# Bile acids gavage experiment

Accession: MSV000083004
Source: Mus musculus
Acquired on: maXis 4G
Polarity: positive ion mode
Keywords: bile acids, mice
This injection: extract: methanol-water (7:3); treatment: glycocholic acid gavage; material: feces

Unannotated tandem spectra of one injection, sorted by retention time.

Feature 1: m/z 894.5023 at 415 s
TALL: m/z 498.2874 480.2793 462.2662
MEDIUM: m/z 481.2775 463.2681 337.2522
SHORT: m/z 515.2740 500.2831 499.2973 487.3788 483.2656 478.2799 465.2808 464.2599 453.3231 321.2438 319.2333 126.0245

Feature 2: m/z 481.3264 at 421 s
TALL: m/z 481.3268
MEDIUM: m/z 317.2376
SHORT: m/z 462.2710 357.1552 337.2498 261.1447 241.1901 233.9985 229.2005 224.0896 213.1655 199.1486 197.1302 180.0637 164.1492 161.1367 123.0847 103.0546

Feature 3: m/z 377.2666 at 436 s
TALL: m/z 151.0763
MEDIUM: m/z 191.1024 152.0774 123.0796
SHORT: m/z 217.1192 205.1255 175.1143 149.0620 135.1150 121.0610 119.0862 111.0443 109.1061 93.0722 77.0370

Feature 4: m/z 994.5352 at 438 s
TALL: m/z 618.2421 520.2661
MEDIUM: m/z 619.2479 618.1865 615.2985 614.2934 521.2742 498.2889 480.2799 462.2666
SHORT: m/z 699.2433 542.2480 538.2599 534.3300 464.2664 342.2066 328.1622 177.0546

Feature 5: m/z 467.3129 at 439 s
TALL: m/z 467.3084
MEDIUM: m/z 317.2452 151.0755 98.9856
SHORT: m/z 421.2730 421.2237 378.2531 376.0770 341.2080 323.1349 318.2421 265.1735 191.0903 188.1089 163.0683 155.0107 147.1141 133.0986

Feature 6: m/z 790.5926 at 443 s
TALL: m/z 467.3105 184.0730
MEDIUM: m/z 468.3164
SHORT: m/z 788.5994 605.5521 469.3201 467.2116 466.2944 465.2979 346.2662

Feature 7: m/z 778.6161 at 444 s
TALL: m/z 456.3344 455.3326 184.0724
SHORT: m/z 475.2176 457.3351 454.2562 429.2393 375.2482 351.1631 346.2681 300.8873 282.1436 251.1692 195.1816 185.0794 104.0827 87.0474

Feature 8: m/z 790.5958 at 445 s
TALL: m/z 467.3124 184.0736
MEDIUM: m/z 491.2751 468.3122 467.2459 345.2397 185.0770
SHORT: m/z 788.6227 493.2889 492.2827 469.3400 469.3068 468.2510 466.3118 375.2503 243.0484 205.0983 133.0855

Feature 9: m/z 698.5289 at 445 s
TALL: m/z 346.2698 345.2346 184.0729
MEDIUM: m/z 375.2449 347.2768 347.2201 323.2547 151.0745
SHORT: m/z 554.4313 376.2491 348.2867 346.2284 335.2642 333.2464 243.2142 191.1049 185.0755 133.0850

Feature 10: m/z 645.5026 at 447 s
TALL: m/z 346.2694
MEDIUM: m/z 347.2740 345.2387
SHORT: m/z 518.2844 349.2343 347.2267 347.1767 345.1921 339.1331 324.2823 323.1371 319.2126 293.2095 223.0883 179.0720 167.1053 156.1047 150.1024

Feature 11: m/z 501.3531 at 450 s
TALL: m/z 501.3518
MEDIUM: m/z 499.3170 145.0300
SHORT: m/z 337.2532 287.1198 237.1207 221.1089 209.1210 208.0691 195.1383 177.0499 175.1161 173.0800 155.1073 145.0159 135.1190 135.1042 129.0912

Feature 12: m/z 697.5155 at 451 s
TALL: m/z 697.5201
MEDIUM: m/z 375.2488 346.2698
SHORT: m/z 557.2067 425.2168 399.3313 347.2718 345.2296 324.2471 323.2099 192.1126 189.1297 184.0717 177.1662 177.1276 161.1309 145.1207 134.0907

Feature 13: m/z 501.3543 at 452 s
TALL: m/z 501.3566
MEDIUM: m/z 192.0500
SHORT: m/z 499.3204 337.2485 319.2467 277.1286 252.1655 239.0840 227.1432 215.1571 197.1284 187.1501 177.0571 168.0916 142.9478 126.0223 125.0197 121.0934

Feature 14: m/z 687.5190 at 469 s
TALL: m/z 377.2698 333.2397
MEDIUM: m/z 378.2669 334.2424 133.0858
SHORT: m/z 517.3786 392.2555 341.2859 335.2500 335.2108 213.1065 184.0679 161.1215 150.1015 148.0023 147.1056 135.0825 107.0871

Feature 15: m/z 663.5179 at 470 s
TALL: m/z 377.2601 309.2366
MEDIUM: m/z 378.2653 310.2366
SHORT: m/z 542.2311 520.2869 380.2747 311.1457 309.1777 309.1261 207.1012 205.1418 184.0783 161.1274 133.0905 117.0770 109.1008 95.0898

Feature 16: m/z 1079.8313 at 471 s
TALL: m/z 726.5527 725.5564
MEDIUM: m/z 727.5939 666.4709
SHORT: m/z 966.2866 730.1808 728.8454 727.5464 722.1600 691.3691 667.4737 557.5098 542.2496 520.2410 466.3378 377.2736 371.1604

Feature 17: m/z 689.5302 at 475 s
TALL: m/z 377.2643
MEDIUM: m/z 378.2693 335.2534
SHORT: m/z 379.2681 336.2532 334.2309 333.2359 184.0721 177.1118

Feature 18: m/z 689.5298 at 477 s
TALL: m/z 377.2633
MEDIUM: m/z 378.2680 335.2498 184.0724
SHORT: m/z 411.2037 379.2783 377.1848 355.2701 339.1694 336.2621 335.1508 333.2410 331.2205 323.1817 279.0913 203.1604 191.1264 133.0853

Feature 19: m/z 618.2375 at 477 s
TALL: m/z 539.9984 538.2917 521.2801 520.2640 502.2599 485.2512 484.2571 411.2497 395.2547 393.2366 335.2582 311.1873 265.1001 253.2072 243.1262 197.0825 148.0016 133.0807

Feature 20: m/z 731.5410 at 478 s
TALL: m/z 377.2629 184.0725
MEDIUM: m/z 378.2674
SHORT: m/z 542.2534 379.2712 377.2177 309.1686 185.0778 137.0947 135.1116 133.0864

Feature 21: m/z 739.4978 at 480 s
TALL: m/z 459.3542 263.1393 261.1581 184.0751
MEDIUM: m/z 599.5135 460.3689 364.2840 313.2733 264.1410 233.1565 120.0793 116.0721 86.0971
SHORT: m/z 599.4811 478.3689 471.3323 177.1147 135.0038

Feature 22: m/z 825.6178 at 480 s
TALL: m/z 471.3414
MEDIUM: m/z 472.3463 377.2692 184.0737
SHORT: m/z 671.9485 549.2996 473.3599 464.2805 413.2475 381.1972 375.0415 249.1653 225.0712 173.1317 148.0101 133.0874 129.0906 89.0626

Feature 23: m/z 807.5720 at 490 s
TALL: m/z 184.0725
MEDIUM: m/z 185.0746 146.9807
SHORT: m/z 457.3196 453.3521 451.3197 339.2999 323.1429 315.0023 237.1528 217.1161 178.1128 163.1443 145.1034 143.1145 137.1582 95.0882 87.0456

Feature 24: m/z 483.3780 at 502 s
TALL: m/z 483.3795
MEDIUM: m/z 481.3712
SHORT: m/z 453.3778 435.2852 265.2119 256.2563 237.1065 217.0810 193.0822 181.0791 177.0587 175.1478 149.0256 147.1195 123.1183 123.0814 91.0567

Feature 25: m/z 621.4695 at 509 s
TALL: m/z 621.4634 337.2321
MEDIUM: m/z 540.0049 337.2722 307.2198
SHORT: m/z 558.0217 485.2530 477.9836 459.0079 458.0002 406.1779 338.2480 331.9538 307.1776 307.1425 200.9514 181.1576 133.0826

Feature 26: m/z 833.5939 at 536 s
TALL: m/z 191.1240 184.0720 147.1017
MEDIUM: m/z 768.4844 159.1010 133.0876 101.0627
SHORT: m/z 833.5972 670.6297 251.1172 243.1181 205.1439 185.0753 184.0390 177.1089 175.1349 135.0485 89.0618

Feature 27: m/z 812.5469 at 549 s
TALL: m/z 184.0728
MEDIUM: m/z 185.0758 177.1085
SHORT: m/z 810.5205 751.5369 627.5330 235.1481 214.1137 199.0942 192.1289 191.1232 165.0496 147.1036 146.9822 145.1222 133.0886 123.0804 89.0583

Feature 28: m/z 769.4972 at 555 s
TALL: m/z 184.0723 133.0864
MEDIUM: m/z 769.4879 191.1256 185.0790 177.1130 164.0075 161.1165 147.1026 101.0628 89.0615
SHORT: m/z 729.4789 639.3840 235.1493 146.9802 134.0882 120.9660 119.0830

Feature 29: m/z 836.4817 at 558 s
TALL: m/z 191.1308 184.0713 147.0990
MEDIUM: m/z 768.4884 249.1674 185.0753 177.1102 133.0886 89.0614
SHORT: m/z 769.4823 361.2657 361.2191 216.1348 205.1410 186.1042 161.1172 159.1349 103.0781

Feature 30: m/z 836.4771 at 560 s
TALL: m/z 184.0722
MEDIUM: m/z 769.4768 768.4880 199.0977 191.1272 177.1087 147.1022 133.0876
SHORT: m/z 768.4166 374.1752 369.2464 279.1852 215.1550 205.1419 145.1263 135.0035 104.0816 103.0795

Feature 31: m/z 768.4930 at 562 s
TALL: m/z 184.0728
MEDIUM: m/z 768.4929 729.4828 164.0078 133.0881
SHORT: m/z 626.5286 625.5142 463.2178 251.1801 239.1481 234.8121 213.1073 191.1263 177.1120 161.1192 147.1002 145.1225 120.9656

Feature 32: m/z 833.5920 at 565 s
TALL: m/z 184.0713
MEDIUM: m/z 177.1105 133.0858
SHORT: m/z 768.4927 766.5463 707.4616 646.4857 221.1382 205.1436 191.1270 185.0784 151.0870 147.0951 145.1296 143.1062 123.0390 103.0763 89.0601

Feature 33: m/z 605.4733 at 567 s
TALL: m/z 605.4701 321.2364 307.2245
MEDIUM: m/z 135.0068
SHORT: m/z 603.4677 603.4274 516.4016 447.2784 309.1313 308.2294 239.1502 200.9558 177.0823 175.0353 147.1021 82.0730

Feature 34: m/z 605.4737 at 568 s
TALL: m/z 605.4711 307.2224
MEDIUM: m/z 321.2322
SHORT: m/z 603.3074 602.4712 561.3728 521.3231 440.7644 322.2409 308.2273 307.1131 298.3125 197.0712 177.0889 135.0034 127.1433 109.1028 87.0475

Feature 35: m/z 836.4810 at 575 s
TALL: m/z 184.0715
MEDIUM: m/z 769.4965 768.4920 191.1242 177.1127 161.1139 133.0855 103.0750 89.0607
SHORT: m/z 832.5649 770.5155 417.2484 389.2169 263.1837 235.1617 147.0994 127.0744 117.0908

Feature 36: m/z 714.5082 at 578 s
TALL: m/z 184.0708
MEDIUM: m/z 575.5012 233.1669 205.1436 191.1259 177.1127 147.1011 133.0842 115.0769
SHORT: m/z 714.5105 712.5143 327.1430 253.1690 239.1493 227.1247 219.1532 178.1091 161.1164

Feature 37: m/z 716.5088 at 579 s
TALL: m/z 184.0717
MEDIUM: m/z 191.1286 177.1106 147.0992 117.0936
SHORT: m/z 611.3377 575.5046 445.2767 325.1569 249.1685 221.1342 202.1146 185.0764 175.1313 115.0722 103.0761 97.0667 89.0619

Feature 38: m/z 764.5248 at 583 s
TALL: m/z 184.0717
MEDIUM: m/z 764.5242 307.1511 249.1658 205.1421 203.1614 191.1258 177.1123 147.1037 133.0879 103.0754
SHORT: m/z 762.5901 625.5104 385.2794 221.1319 213.1118 115.0758 89.0611

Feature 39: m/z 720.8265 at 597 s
TALL: m/z 364.2624 361.2749 184.0735
MEDIUM: m/z 718.4872 583.5038 362.2722 221.1404 203.1807 177.1110 163.1456 157.1200
SHORT: m/z 718.5361 718.4365 315.0044 285.1589 199.0922 171.1136 133.0860

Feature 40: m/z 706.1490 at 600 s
TALL: m/z 184.0720
MEDIUM: m/z 226.9469 185.0740 133.0876
SHORT: m/z 704.5571 663.4613 621.4166 447.2633 389.2368 375.2229 235.1529 205.1397 187.1121 177.1143 175.1223 173.1162 157.1277 134.0857

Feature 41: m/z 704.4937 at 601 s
TALL: m/z 184.0734
MEDIUM: m/z 133.0866
SHORT: m/z 421.2384 373.2253 313.2650 312.2717 311.2530 303.2043 255.1515 226.9540 223.1579 205.1422 199.0892 181.0871 179.1135 159.1345 157.1224 117.0938

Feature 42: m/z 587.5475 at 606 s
TALL: m/z 283.1117 135.0013
MEDIUM: m/z 571.4318 315.1575 314.8580 270.9716 255.1193 253.1317 213.0481 189.0570 180.1030 153.0102 134.9831 126.1036 124.0441 123.0817 97.0623

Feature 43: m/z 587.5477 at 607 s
TALL: m/z 587.5410
MEDIUM: m/z 135.0026
SHORT: m/z 585.4839 547.1938 330.1733 283.1488 279.1252 253.1034 236.1245 233.1866 229.0156 216.9160 205.1243 195.0917 179.0734 156.9810 132.9850 124.0475

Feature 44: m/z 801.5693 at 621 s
TALL: m/z 745.4858 621.4877 295.1466 252.1586 233.1790 224.1380 213.1095 191.1296 188.0898 184.0744 133.0849 86.1002
MEDIUM: m/z 799.6216 430.9232 425.2196 360.0562 267.1608 211.0946

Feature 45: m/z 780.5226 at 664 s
TALL: m/z 184.0716
MEDIUM: m/z 157.1203
SHORT: m/z 733.1314 625.3467 507.1070 488.2801 473.2510 419.2009 397.1874 381.0070 372.1037 361.2206 337.7060 249.1614 244.9851 226.9505 192.9255 173.0566

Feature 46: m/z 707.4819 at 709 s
TALL: m/z 640.5006 639.4919
MEDIUM: m/z 641.5076
SHORT: m/z 636.3876 607.3862 551.3088 495.2695 435.1908 359.2549 338.1796 337.2629 311.1440 303.2254 254.1474 251.1209 191.0557 184.0692 184.0423

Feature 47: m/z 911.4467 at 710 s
TALL: m/z 226.9488
MEDIUM: m/z 294.9397 158.9645
SHORT: m/z 803.4301 640.4973 639.5087 600.8627 543.3791 537.2775 421.2266 295.1148 228.9509 227.9609 207.1597 192.0770 177.0691 104.9903 90.9766

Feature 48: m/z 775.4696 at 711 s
TALL: m/z 640.4924 639.4938
MEDIUM: m/z 641.5037
SHORT: m/z 668.4526 616.7917 445.1893 359.2582 325.1546 295.1214 262.1541 239.2358 238.1120 227.9520 184.9674 165.0856 143.0477

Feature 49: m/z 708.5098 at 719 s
TALL: m/z 663.4498 608.3958 607.3900 552.3356 551.3258 495.2641
MEDIUM: m/z 664.4549 640.4973 639.4988 496.2679 184.0717
SHORT: m/z 609.3812 553.3276 551.4602 497.2886 495.2131 439.1990 226.9507

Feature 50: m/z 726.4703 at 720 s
TALL: m/z 686.4365 685.4334
MEDIUM: m/z 687.4420

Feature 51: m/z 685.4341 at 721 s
TALL: m/z 685.4345

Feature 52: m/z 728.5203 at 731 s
TALL: m/z 686.4379 685.4343
MEDIUM: m/z 687.4505
SHORT: m/z 728.5234 703.4547 685.3192 545.4483 523.4631 295.1515 226.9514 223.1297 211.0982 179.0706 175.0326 146.9819 135.0051 123.0454 89.0629

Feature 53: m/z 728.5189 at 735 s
TALL: m/z 686.4409 685.4363
MEDIUM: m/z 687.4455 146.9807
SHORT: m/z 545.4395 523.4745 521.2832 485.1693 355.2367 355.0295 278.1704 209.0638 193.0787 179.1024 159.1267 158.9618 137.0599 115.0778

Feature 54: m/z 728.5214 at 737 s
TALL: m/z 686.4422 685.4382
MEDIUM: m/z 687.4443 146.9799
SHORT: m/z 728.5217 660.6425 583.5523 545.4302 412.2418 397.1756 397.0557 387.0924 383.0089 314.9992 270.9755 223.0964 192.1472 118.9737

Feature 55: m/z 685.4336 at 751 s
TALL: m/z 685.4357
MEDIUM: m/z 237.1096
SHORT: m/z 618.5474 616.5632 551.2719 391.1309 367.2278 367.0934 365.1615 348.1949 311.1405 309.1689 301.1327 287.0781 193.1273 191.0359 171.0373 162.0490

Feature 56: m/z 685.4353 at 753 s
TALL: m/z 685.4352
SHORT: m/z 625.5296 555.3072 513.3577 383.1447 328.1156 295.1487 293.1363 253.1653 251.0940 193.0936 191.0286 175.0082 158.9660 139.0352 137.0648 135.0073 123.0414

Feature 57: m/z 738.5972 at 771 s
TALL: m/z 671.6127 670.6091
MEDIUM: m/z 672.6102 181.0843
SHORT: m/z 670.5471 596.4612 497.2397 411.1794 396.2097 298.9991 239.0535 237.1394 233.1208 230.9896 209.0813 153.0947

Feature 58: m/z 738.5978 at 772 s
TALL: m/z 671.6140 670.6115
MEDIUM: m/z 672.6224 670.5516
SHORT: m/z 735.5435 546.4669 495.2574 400.1705 392.2563 361.1598 295.1038 281.1322 267.1184 221.1181 207.0990 169.0812 162.0468 124.0513

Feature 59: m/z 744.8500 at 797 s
TALL: m/z 336.9251 200.9501
MEDIUM: m/z 472.9024 404.9141 270.9755 226.9526 184.0715 158.9642
SHORT: m/z 605.5031 540.8795 514.8872 404.8355 378.9073 310.9400 268.9383 218.9585 190.9234 177.0045

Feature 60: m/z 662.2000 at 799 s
TALL: m/z 542.2538
MEDIUM: m/z 662.2059 544.2499 543.2458 254.8935 226.9526 200.9528 158.9672
SHORT: m/z 540.2288 488.8909 454.2660 388.8705 377.1071 346.9197 325.2029 320.8642 197.0767 171.1164
